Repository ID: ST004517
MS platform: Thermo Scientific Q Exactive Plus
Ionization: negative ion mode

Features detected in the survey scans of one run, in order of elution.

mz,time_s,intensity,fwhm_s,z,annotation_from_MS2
837.5982,666,3.6e6,5,1,
90.6194,666,1.5e6,5,-,
453.2858,667,2.6e8,5,1,
407.2801,667,2.1e8,5,1,
815.5913,667,1.8e8,3,1,
470.2759,667,1.8e7,4,1,
492.2968,667,5.3e6,5,1,
443.2570,667,3.1e6,5,1,
813.5761,667,2.1e6,3,1,
90.8439,667,1.7e6,3,-,
405.2647,668,1.6e6,4,1,
445.1139,668,1.2e6,3,1,
475.2677,669,1.6e6,9,-,
112.9855,669,1.1e6,5,-,
471.2421,670,6.8e7,3,1,C24H39O7S-
879.5806,670,5.0e6,3,1,
283.1552,672,2.8e6,3,1,C15H23O5-
487.2371,672,7.5e6,3,1,
112.9856,673,1.2e6,3,-,
528.2639,674,3.8e6,3,1,
397.2056,675,2.0e6,4,1,
513.3437,675,1.8e6,3,1,
357.0619,676,8.2e6,3,1,
487.2371,678,1.7e7,3,1,
329.2334,679,1.0e7,3,1,
401.0878,680,3.5e7,3,1,
497.3486,680,1.2e6,3,1,
536.3231,682,2.4e6,3,1,C29H46NO8-
491.1196,685,3.1e7,3,1,
508.1097,685,1.6e6,3,1,
463.3067,685,1.2e6,3,1,C27H43O6-
112.9856,686,1.7e6,44,-,
469.2266,686,1.1e7,3,1,
467.2110,686,1.6e6,3,1,
445.1142,686,1.4e6,4,1,
375.1848,686,1.1e6,4,1,
510.2533,687,1.0e7,4,1,C26H40NO7S-
254.6232,687,2.8e6,4,2,
531.3001,690,2.2e6,3,1,C27H47O8S-
535.1461,690,2.7e6,3,1,
464.3018,692,1.2e7,3,1,
497.3487,692,1.5e6,3,1,
301.1559,692,1.3e6,3,1,C17H21N2O3-
469.2266,694,1.0e7,4,1,
448.3070,694,1.6e6,3,1,C26H42NO5-
579.1721,695,2.3e6,3,1,
481.3171,696,5.1e6,3,1,
343.0461,697,2.4e6,3,1,C17H11O8-
471.2424,698,3.3e6,4,1,
623.1982,698,2.2e6,3,1,
453.2860,699,1.5e6,6,1,
407.2805,699,1.1e6,3,1,
513.2895,699,1.1e6,4,1,
553.3206,700,1.8e7,4,1,
667.2242,701,1.8e6,3,1,
513.3434,701,1.2e6,5,1,
711.2505,702,1.7e6,3,1,
393.2648,702,1.3e6,3,1,C23H37O5-
497.3487,703,1.3e6,4,1,
755.2987,704,1.4e6,3,1,
495.3329,706,1.4e6,4,1,
405.2645,707,8.6e7,3,1,C24H37O5-
451.2702,707,7.0e7,3,1,C25H39O7-
811.5600,707,1.6e7,3,1,
531.3000,707,3.1e6,3,1,
490.2811,707,2.2e6,3,1,
473.2521,707,1.8e6,3,1,C25H38NaO7-
468.2602,707,1.7e6,3,1,
554.3488,707,1.5e6,2,1,C33H48NO6-
495.3328,712,2.5e6,3,1,
464.2190,713,1.4e6,4,1,C26H30N3O5-
452.3229,714,1.3e6,2,1,
408.2967,714,1.2e6,3,1,
553.3204,715,4.6e6,4,1,
187.8610,718,1.4e6,5,-,
471.2420,719,1.1e8,3,1,
451.2701,719,1.6e6,6,1,
493.2241,719,1.5e6,4,1,
321.2071,720,1.8e6,3,1,C19H29O4-
879.5802,720,1.2e6,3,1,
453.2857,720,1.6e7,3,1,
112.9856,723,1.8e6,5,-,
334.2602,723,1.4e6,3,1,
146.9660,723,1.1e6,4,-,
520.3282,724,1.7e6,3,1,
407.2805,724,1.2e6,3,1,
112.9856,725,1.9e6,4,-,
146.9660,725,1.1e6,9,-,
483.3329,726,1.6e7,3,1,
651.4115,726,1.2e6,3,1,C36H59O10-
535.3641,729,2.2e6,4,1,
112.9856,729,1.8e6,3,-,
515.3048,730,6.1e6,3,1,
465.3219,731,3.5e6,3,1,
227.1291,731,1.4e6,3,1,
497.3483,732,3.0e6,4,1,
497.2942,732,1.8e6,4,1,
335.1864,733,4.4e6,4,1,C19H27O5-
475.2676,733,1.8e6,6,1,
379.0761,733,1.3e6,3,1,
453.2854,734,2.1e8,3,1,C25H41O7-
407.2799,734,1.4e8,3,1,
815.5907,734,9.4e7,3,1,
470.2757,734,5.2e6,3,1,
861.5689,734,4.9e6,2,1,
492.2966,734,3.8e6,4,1,
837.5980,734,3.4e6,3,1,
90.7325,734,2.9e6,3,-,
443.2569,734,2.0e6,3,1,
453.2323,734,3.0e7,4,1,
449.3273,734,1.3e6,3,1,C27H45O5-
495.3328,734,1.1e6,10,1,
448.3070,736,7.4e6,3,1,
371.0772,738,2.5e6,3,1,
499.3099,738,1.2e6,4,1,
481.3533,738,9.1e6,3,1,
783.5999,739,3.7e7,2,1,
391.2848,739,1.9e7,4,1,
537.3254,739,7.1e6,4,1,
799.5957,739,4.2e6,3,1,
87.0666,739,1.9e6,2,-,
116.9285,739,1.8e6,23,-,
805.5828,739,1.5e6,2,1,
437.2905,740,1.7e8,4,1,
497.3485,740,4.6e6,12,1,
459.2728,740,2.0e6,4,1,C25H40NaO6-
476.3016,740,1.8e6,4,1,
843.6839,740,1.6e6,3,1,
231.9317,740,1.3e6,9,-,
549.1040,740,9.7e6,3,1,
515.3047,742,9.6e6,7,1,C27H47O7S-
587.2878,743,1.1e6,4,1,
589.3033,743,1.2e7,3,1,
593.1299,743,1.1e7,3,1,
293.1760,743,1.6e6,4,1,
591.3187,744,6.6e7,4,1,
1183.6674,744,2.8e6,3,1,
654.3143,744,2.0e6,4,1,
613.3005,744,1.6e6,5,1,C33H42N4NaO6-
676.3350,744,1.4e6,4,1,
267.1240,745,1.7e6,3,1,C14H19O5-
683.1615,746,2.8e6,3,1,
443.0886,746,1.3e6,3,1,
430.2962,747,2.4e6,3,1,
305.1759,747,1.3e6,3,1,C18H25O4-
112.9856,748,2.0e6,12,-,
337.2387,748,1.4e6,2,1,C20H33O4-
417.0956,748,1.3e6,3,1,
279.1090,748,1.1e6,3,-,
311.2231,749,1.2e6,3,1,C18H31O4-
459.2027,750,2.0e6,3,1,
554.3488,750,1.6e6,3,1,C33H48NO6-
506.3489,750,1.5e6,3,1,C29H48NO6-
435.2753,751,2.1e6,3,1,C25H39O6-
362.2915,751,1.4e6,3,1,
465.3219,754,3.5e6,3,1,
537.3255,755,3.7e7,4,1,
455.2472,756,3.7e6,3,1,
435.2750,757,6.1e7,2,1,
779.5688,757,8.6e6,2,1,
389.2693,757,7.8e6,2,1,
506.3485,757,4.8e6,2,1,
457.2570,757,1.6e6,2,1,
345.2106,760,1.1e6,5,1,
239.1291,761,2.5e6,3,1,C13H19O4-
383.0775,761,1.2e6,3,1,C20H15O8-
459.2024,764,1.3e7,3,1,
319.1914,764,6.0e6,3,1,C19H27O4-
365.1969,764,2.6e6,3,1,C20H29O6-
112.9856,764,2.4e6,16,-,
507.1011,764,1.3e6,4,1,
313.2387,764,5.0e6,3,1,
345.2106,764,1.2e6,4,1,
363.2179,764,1.1e6,3,1,C21H31O5-
101.9809,765,1.2e6,9,-,
194.0824,766,3.1e6,3,1,
146.9660,766,1.1e6,12,-,
447.3117,768,1.5e6,3,1,C27H43O5-
741.1462,768,1.5e6,3,1,
313.2387,768,3.9e6,3,1,
112.9856,769,2.3e6,3,-,
540.2640,770,3.6e6,3,1,C27H42NO8S-
489.1308,770,2.0e6,2,1,
345.2107,770,1.8e6,3,1,C18H33O4S-
785.1954,770,1.3e6,2,1,
311.2230,773,2.5e6,3,1,
438.2625,773,2.3e6,3,1,
112.9856,775,2.4e6,5,-,
553.1431,777,1.8e6,3,1,
333.2072,778,1.8e6,2,1,
438.2626,778,4.4e6,3,1,
537.3254,779,3.0e7,4,1,
653.1511,779,1.7e6,3,1,
437.2906,780,8.7e7,3,1,
783.6002,780,2.1e7,2,1,
391.2849,780,9.8e6,3,1,
554.2792,780,3.6e6,4,1,
805.5830,780,2.8e6,3,1,
476.3016,780,2.2e6,3,1,
459.2728,780,2.1e6,5,1,C25H40NaO6-
116.9285,780,1.7e6,46,-,
497.2943,781,2.3e6,4,1,
481.3535,782,8.5e6,3,1,
617.1552,782,1.7e6,3,1,
315.2541,785,3.7e6,3,1,
112.9856,785,2.6e6,10,-,
309.2073,785,1.7e6,5,1,
533.1205,787,4.3e6,2,1,
415.2814,790,8.5e6,3,1,
617.1552,790,1.1e6,5,1,
265.1479,791,5.7e6,6,1,
597.1326,792,4.0e6,3,1,
636.1434,792,1.1e6,3,1,
481.3534,793,7.4e6,4,1,
347.2228,793,4.2e6,3,1,
499.3099,793,1.8e6,5,1,
309.1532,793,1.4e6,3,1,
449.3270,793,4.3e6,3,1,C27H45O5-
495.3327,793,3.2e6,3,1,C28H47O7-
295.2278,795,4.3e6,3,1,
661.1448,795,1.9e6,2,1,
519.3689,795,1.7e6,2,-,
700.1558,795,1.4e6,3,1,
101.9808,795,1.2e6,6,-,
541.3204,795,1.1e6,5,1,C29H49O7S-
112.9856,796,3.4e6,12,-,
124.0015,796,1.4e6,5,1,
116.9285,796,1.4e6,10,-,
452.2782,798,6.7e6,4,1,
510.2895,798,1.3e6,4,1,
725.1576,798,1.3e6,3,1,
112.9856,799,3.1e6,5,-,
533.1204,799,1.1e6,5,1,
597.1327,800,4.2e6,5,1,
446.2912,800,1.6e6,3,1,C26H40NO5-
636.1436,800,1.2e6,5,1,
540.3308,800,1.2e6,4,-,
295.2278,801,6.9e6,3,1,
481.3535,803,1.5e6,3,1,
661.1449,803,4.1e6,4,1,
700.1559,803,1.5e6,5,1,
116.9285,803,1.3e6,4,-,
429.2968,804,9.3e6,4,1,C22H41N2O6-
337.2385,806,3.3e6,3,1,C20H33O4-
725.1574,808,2.0e6,5,1,
764.1906,808,1.3e6,4,1,
233.1548,808,4.6e6,3,1,
436.2832,810,1.5e6,4,1,C21H43NO6P-
789.1928,810,1.3e6,4,1,
460.3066,814,1.5e6,3,1,C27H42NO5-
297.2433,815,8.7e7,4,1,
365.2308,815,3.5e6,4,1,
661.1448,815,1.4e6,4,1,
595.4941,815,1.3e6,2,1,
328.2494,815,1.7e6,4,1,
84.0090,815,1.2e6,5,-,
725.1576,817,1.3e6,3,1,
432.2786,827,1.4e6,3,1,C22H42NO5S-
347.1714,831,1.3e7,4,1,
342.2649,831,1.9e6,4,1,
386.1823,831,1.8e6,4,1,
250.1448,832,3.6e6,4,1,
475.3428,833,2.5e6,3,1,
299.2590,837,1.3e8,3,1,
367.2464,837,4.5e6,4,1,
599.5255,837,4.2e6,3,1,C36H71O6-
335.2359,837,2.2e6,3,1,
621.5072,837,2.0e6,3,1,C36H70NaO6-
84.0090,837,1.7e6,11,1,
116.9284,837,1.7e6,30,-,
345.2645,837,1.5e6,3,1,
483.2420,838,4.0e6,5,1,
389.2696,839,1.1e6,2,1,C24H37O4-
368.2804,841,3.6e6,3,1,
311.1686,843,1.5e6,15,1,
309.1741,843,1.1e6,6,1,
112.9855,847,4.1e6,86,-,
271.2277,851,4.8e6,3,1,
305.1757,853,7.5e6,3,1,C18H25O4-
84.0090,853,1.3e6,7,-,
403.2851,855,1.6e6,3,1,
560.3436,857,1.2e6,3,1,
124.0015,858,1.6e6,9,1,
481.2991,859,2.8e6,8,1,
84.0090,860,1.4e6,6,-,
84.0091,861,1.9e6,2,-,
497.2577,861,1.6e6,6,1,C26H41O7S-
84.0090,862,2.1e6,5,-,
547.3487,865,1.5e6,4,1,C28H51O10-
271.2278,866,1.3e6,3,1,C16H31O3-
285.2434,868,1.6e6,4,1,
106.0409,872,1.1e6,2,-,
84.0091,874,1.2e6,2,-,
339.2328,875,8.7e6,3,1,
481.2990,878,9.4e6,8,1,
84.0090,879,2.0e6,6,1,
106.0410,879,1.2e6,2,-,
115.9206,885,2.6e6,10,-,
100.9335,885,2.2e6,7,-,
84.0090,886,2.6e6,6,1,
100.9335,888,3.1e6,2,-,
279.2327,888,2.5e6,3,1,
144.9233,888,1.8e6,5,-,
293.1791,889,4.6e6,4,1,
100.9335,889,2.6e6,3,-,
84.0090,890,2.0e6,3,-,
100.9335,893,1.7e6,7,-,
84.0090,894,1.8e6,5,-,
84.0090,899,1.8e6,7,1,
100.9335,899,1.1e6,7,-,
112.9855,900,3.6e6,10,-,
84.0090,902,1.3e6,2,-,
112.9855,903,3.5e6,6,-,
106.0409,905,1.1e6,2,-,
84.0090,909,1.5e6,2,-,
112.9855,912,3.1e6,14,-,
106.0410,912,1.3e6,2,1,
84.0090,913,1.8e6,8,-,
144.9233,914,1.4e6,3,1,
100.9335,915,1.7e6,5,-,
84.0090,918,1.6e6,1,1,
106.0409,919,1.5e6,3,1,
84.0090,920,1.6e6,4,-,
100.9336,921,1.5e6,3,-,
144.9234,921,1.1e6,2,-,
459.3479,921,1.9e6,2,1,C29H47O4-
84.0090,923,1.6e6,3,-,
84.0090,925,1.7e6,7,-,
106.0409,929,2.4e6,2,1,
106.0410,931,2.4e6,2,1,
84.0090,931,1.6e6,5,1,
112.9855,933,2.1e6,2,-,
112.9855,935,1.9e6,24,-,
84.0091,935,1.5e6,2,-,
84.0090,936,1.5e6,3,-,
106.0410,937,1.1e6,1,-,
84.0090,941,1.5e6,7,1,
84.0090,943,1.4e6,7,1,
106.0409,943,1.4e6,1,1,
84.0090,949,1.4e6,5,-,
84.0090,955,1.5e6,3,-,
84.0090,956,1.6e6,3,1,
84.0090,959,1.6e6,5,-,
106.0409,959,1.5e6,1,1,
84.0090,964,1.5e6,4,-,
115.9206,965,1.6e6,6,-,
106.0410,967,1.9e6,2,1,
84.0090,967,1.5e6,4,1,
84.0090,972,1.7e6,2,1,
106.0410,976,2.3e6,2,1,
84.0090,982,1.5e6,3,1,
84.0090,984,1.5e6,6,1,
84.0090,988,1.5e6,3,1,
84.0090,994,1.5e6,2,-,
84.0090,995,1.5e6,2,-,
84.0090,998,1.3e6,3,-,
84.0090,1000,1.6e6,6,-,
112.9855,1001,1.3e6,39,-,
84.0090,1008,1.5e6,14,-,
112.9855,1010,1.7e6,11,-,
106.0410,1013,1.1e6,2,-,
112.9855,1017,1.8e6,6,-,
112.9855,1026,2.2e6,8,-,
106.0410,1026,1.2e6,2,-,
124.0015,1026,1.2e6,11,1,
84.0090,1027,1.1e6,3,-,
84.0090,1032,1.2e6,4,-,
112.9855,1034,2.7e6,10,-,
84.0090,1035,1.2e6,3,1,
112.9855,1043,2.5e6,9,-,
124.0015,1043,1.8e6,6,1,
811.5921,1049,1.4e6,5,1,
106.0410,1050,1.2e6,2,1,
106.0410,1063,1.4e6,2,-,
106.0410,1070,1.4e6,2,-,
106.0409,1076,2.6e6,2,1,
100.9336,1078,1.1e6,3,-,
115.9206,1080,2.3e6,30,-,
100.9335,1080,2.1e6,4,-,
144.9234,1080,1.4e6,4,-,
100.9335,1082,2.4e7,3,-,
144.9234,1082,1.1e7,2,1,
134.8947,1082,5.4e6,3,-,
146.9659,1082,4.0e6,2,-,
101.9337,1082,2.7e6,3,1,
183.9343,1082,2.0e6,2,-,
136.8916,1082,1.8e6,3,-,
99.9258,1082,1.6e6,3,1,
145.9236,1082,1.2e6,3,1,
101.9808,1082,1.2e6,3,-,
116.9208,1082,1.2e6,4,-,
112.9855,1083,7.2e7,3,1,
465.3042,1083,1.2e7,3,1,
481.2995,1083,2.1e6,4,1,
265.1480,1083,2.0e6,3,1,C12H25O4S-
479.2837,1083,1.9e6,3,1,
129.9757,1083,1.8e6,5,-,
339.1999,1083,1.6e6,3,1,
325.1843,1083,1.6e6,3,1,
94.9808,1083,1.5e6,3,-,
